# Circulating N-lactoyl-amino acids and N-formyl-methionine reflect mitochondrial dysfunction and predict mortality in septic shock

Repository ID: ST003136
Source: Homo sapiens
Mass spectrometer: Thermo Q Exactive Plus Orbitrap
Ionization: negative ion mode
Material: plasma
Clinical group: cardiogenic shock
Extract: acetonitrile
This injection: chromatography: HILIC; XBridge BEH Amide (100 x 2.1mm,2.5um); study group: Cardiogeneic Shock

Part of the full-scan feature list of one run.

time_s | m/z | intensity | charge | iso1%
393 | 374.815 | 7.9e4 | - | -
393 | 240.887 | 6.8e4 | - | -
393 | 180.959 | 5.8e4 | - | -
393 | 394.005 | 5.6e4 | - | -
393 | 81.953 | 5.5e4 | - | -
393 | 95.952 | 4.9e4 | - | -
393 | 94.005 | 4.4e4 | - | -
393 | 161.948 | 4.3e4 | - | -
393 | 552.951 | 4.3e4 | - | -
394 | 254.894 | 5.7e5 | - | -
394 | 236.884 | 3.9e5 | - | -
394 | 232.883 | 3.2e5 | - | -
394 | 696.707 | 2.8e5 | - | -
394 | 236.078 | 2.6e5 | - | -
394 | 134.916 | 2.2e5 | - | -
394 | 352.833 | 1.7e5 | - | -
394 | 472.782 | 1.7e5 | - | -
394 | 227.104 | 1.2e5 | - | -
394 | 632.204 | 1.1e5 | 1 | 49
394 | 391.021 | 1.0e5 | - | -
394 | 598.739 | 1.0e5 | - | -
394 | 712.681 | 8.9e4 | - | -
394 | 256.890 | 8.5e4 | - | -
394 | 124.040 | 7.4e4 | - | -
394 | 100.004 | 7.0e4 | - | -
394 | 102.038 | 6.5e4 | - | -
394 | 197.923 | 6.4e4 | - | -
394 | 100.960 | 6.2e4 | - | -
394 | 227.087 | 5.9e4 | - | -
394 | 718.688 | 5.8e4 | - | -
394 | 508.988 | 4.8e4 | - | -
394 | 105.047 | 4.5e4 | - | -
394 | 106.059 | 4.3e4 | - | -
395 | 196.885 | 4.0e5 | - | -
395 | 478.790 | 2.1e5 | - | -
395 | 216.919 | 1.0e5 | - | -
395 | 500.771 | 8.9e4 | - | -
395 | 620.721 | 7.2e4 | - | -
395 | 312.823 | 6.1e4 | - | -
396 | 260.873 | 4.6e5 | - | -
396 | 176.934 | 2.2e5 | - | -
396 | 175.937 | 2.0e5 | - | -
396 | 380.823 | 1.8e5 | - | -
396 | 522.754 | 7.9e4 | - | -
396 | 253.914 | 7.4e4 | - | -
396 | 230.031 | 7.4e4 | - | -
396 | 494.764 | 6.8e4 | - | -
396 | 143.916 | 6.3e4 | - | -
396 | 516.745 | 4.2e4 | - | -
397 | 166.015 | 5.5e5 | 1 | 7
397 | 190.036 | 4.7e5 | - | -
397 | 373.010 | 2.4e5 | - | -
397 | 167.021 | 2.0e5 | - | -
397 | 316.045 | 1.8e5 | - | -
397 | 322.941 | 1.4e5 | - | -
397 | 246.981 | 1.4e5 | - | -
397 | 137.036 | 1.3e5 | - | -
397 | 193.036 | 1.1e5 | - | -
397 | 149.009 | 8.7e4 | - | -
397 | 342.998 | 8.5e4 | - | -
397 | 303.083 | 8.3e4 | - | -
397 | 298.922 | 6.5e4 | - | -
399 | 89.025 | 9.3e5 | - | -
399 | 335.048 | 5.0e5 | - | -
399 | 391.009 | 3.1e5 | - | -
399 | 333.060 | 1.0e5 | - | -
399 | 139.040 | 7.2e4 | - | -
399 | 143.071 | 4.9e4 | - | -
400 | 145.539 | 2.6e5 | - | -
400 | 405.028 | 1.6e5 | - | -
401 | 160.025 | 1.5e5 | - | -
402 | 187.072 | 8.6e5 | - | -
402 | 145.540 | 8.4e5 | - | -
402 | 114.056 | 5.1e5 | - | -
402 | 86.025 | 4.5e5 | - | -
402 | 157.098 | 4.2e5 | - | -
402 | 935.194 | 2.6e5 | - | -
402 | 203.068 | 2.0e5 | - | -
402 | 201.088 | 2.0e5 | - | -
402 | 101.048 | 1.8e5 | - | -
402 | 87.032 | 1.4e5 | - | -
402 | 117.056 | 1.0e5 | - | -
402 | 72.993 | 9.0e4 | - | -
403 | 164.510 | 9.3e5 | 1 | 20
403 | 143.083 | 9.3e5 | - | -
403 | 159.114 | 5.6e5 | - | -
403 | 203.104 | 5.2e5 | - | -
403 | 989.106 | 4.3e5 | - | -
403 | 342.000 | 4.2e5 | - | -
403 | 86.025 | 4.0e5 | - | -
403 | 659.569 | 3.8e5 | - | -
403 | 77.298 | 3.7e5 | - | -
403 | 82.259 | 3.5e5 | - | -
403 | 625.114 | 3.3e5 | - | -
403 | 697.015 | 3.1e5 | - | -
403 | 426.998 | 2.9e5 | - | -
403 | 244.001 | 2.8e5 | - | -
403 | 284.033 | 2.6e5 | - | -
403 | 169.977 | 2.6e5 | - | -
403 | 73.023 | 2.3e5 | - | -
